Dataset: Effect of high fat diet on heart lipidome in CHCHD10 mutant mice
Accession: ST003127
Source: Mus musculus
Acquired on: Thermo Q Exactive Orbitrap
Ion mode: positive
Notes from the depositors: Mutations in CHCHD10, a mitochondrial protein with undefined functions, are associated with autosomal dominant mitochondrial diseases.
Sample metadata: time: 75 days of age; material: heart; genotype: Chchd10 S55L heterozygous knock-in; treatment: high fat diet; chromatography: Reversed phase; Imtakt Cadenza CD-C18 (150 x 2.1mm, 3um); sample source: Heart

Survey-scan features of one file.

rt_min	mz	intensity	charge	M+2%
11.93	817.4984	4.8e5	1	14
11.93	776.5790	4.3e5	1	14
11.93	650.4750	3.2e5	1	12
11.95	856.5116	1.1e6	1	16
11.95	878.4935	3.2e5	1	17
12.16	776.2316	3.8e5	1	58
12.28	788.5424	2.4e6	1	12
12.28	337.2731	2.3e6	1	3
12.28	793.4976	2.0e6	1	13
12.28	771.5157	1.1e6	1	12
12.28	815.4795	8.4e5	1	-
12.40	802.5938	1.8e6	1	15
12.40	784.5829	3.4e5	1	-
12.42	360.3227	8.3e5	1	-
12.42	862.5577	3.4e5	1	22
12.44	321.3146	2.7e6	1	5
12.44	303.3040	4.8e5	1	-
12.50	547.5189	5.6e5	1	9
12.52	832.5106	2.3e6	1	15
12.54	854.4925	6.6e5	1	-
12.58	512.4667	5.8e5	1	-
12.60	612.1620	3.7e5	1	35
12.64	647.4844	8.9e5	1	-
12.64	674.5039	5.8e5	1	14
12.67	828.5524	2.5e6	1	15
12.67	774.5630	1.4e6	1	-
12.67	642.5296	9.2e5	1	11
12.67	610.4670	6.5e5	1	9
12.67	696.5769	4.7e5	1	18
12.67	850.5347	3.6e5	1	18
12.69	800.5784	2.6e6	1	-
12.69	826.5940	1.5e6	1	16
12.69	666.5295	8.0e5	1	-
12.69	640.5140	7.8e5	1	-
12.69	605.4767	7.2e5	1	-
12.69	822.5628	5.6e5	1	-
12.69	700.5350	4.6e5	1	20
12.71	668.5452	2.0e6	1	18
12.71	673.5004	1.3e6	-	-
12.71	645.4692	1.1e6	1	-
12.71	900.5583	4.9e5	1	18
12.71	848.5767	4.4e5	1	-
12.73	905.5136	3.9e5	1	15
12.75	798.5631	1.2e6	1	-
12.75	824.5781	1.2e6	1	-
12.75	778.5368	4.1e5	1	19
12.77	796.5473	8.1e5	1	-
12.77	631.4925	3.8e5	1	-
12.79	552.1962	3.4e5	1	30
12.81	802.5941	1.6e6	1	-
12.81	694.5615	4.2e5	-	-
12.95	728.5216	6.5e5	1	11
12.95	612.1626	3.5e5	1	40
12.97	808.5113	4.0e5	1	16
13.01	645.4695	8.8e5	1	-
13.01	900.5512	4.7e5	1	14
13.03	878.5682	5.6e6	1	19
13.03	640.5141	4.7e5	1	-
13.05	838.5583	7.0e5	1	-
13.05	891.3536	5.3e5	1	17
13.05	843.5135	5.3e5	1	13
13.05	914.4302	5.0e5	1	23
13.05	970.4926	4.1e5	1	34
13.05	907.3275	3.2e5	1	23
13.07	869.3719	7.9e5	1	19
13.12	842.5895	3.8e5	1	-
13.12	702.5060	3.5e5	1	16
13.18	1169.7144	4.2e5	1	26
13.20	312.3256	1.5e6	1	2
13.20	671.4853	1.1e6	1	-
13.20	687.4585	3.6e5	1	-
13.22	754.5371	1.4e6	1	12
13.24	804.5525	5.9e6	1	17
13.24	826.5343	4.4e5	1	-
13.28	1153.7195	1.1e6	1	23
13.28	1175.7013	6.3e5	1	27
13.28	717.5533	4.4e5	1	9
13.30	800.5783	1.2e6	1	-
13.36	786.5059	1.2e6	1	13
13.36	830.5682	3.6e5	-	-
13.46	826.5939	4.6e5	1	-
13.55	800.5189	5.1e5	1	-
13.57	653.4742	3.6e5	1	-
13.61	819.5123	7.3e5	1	10
13.61	452.5181	6.2e5	1	-
13.63	608.4639	1.7e6	1	30
13.63	814.5578	6.3e5	1	24
13.63	1179.7349	4.8e5	1	26
13.65	876.5491	2.6e6	1	18
13.65	802.5339	1.6e6	1	-
13.65	892.5232	5.2e5	1	28
13.65	961.5272	4.1e5	1	24
13.67	884.5410	1.2e6	1	18
13.71	774.5639	3.4e5	1	-
13.75	599.5025	5.0e5	1	9
13.75	883.5311	3.7e5	-	-
13.77	900.5576	9.1e5	1	33
13.77	623.5028	7.4e5	1	-
13.77	905.5137	6.9e5	1	-
13.77	788.5423	5.5e5	1	-
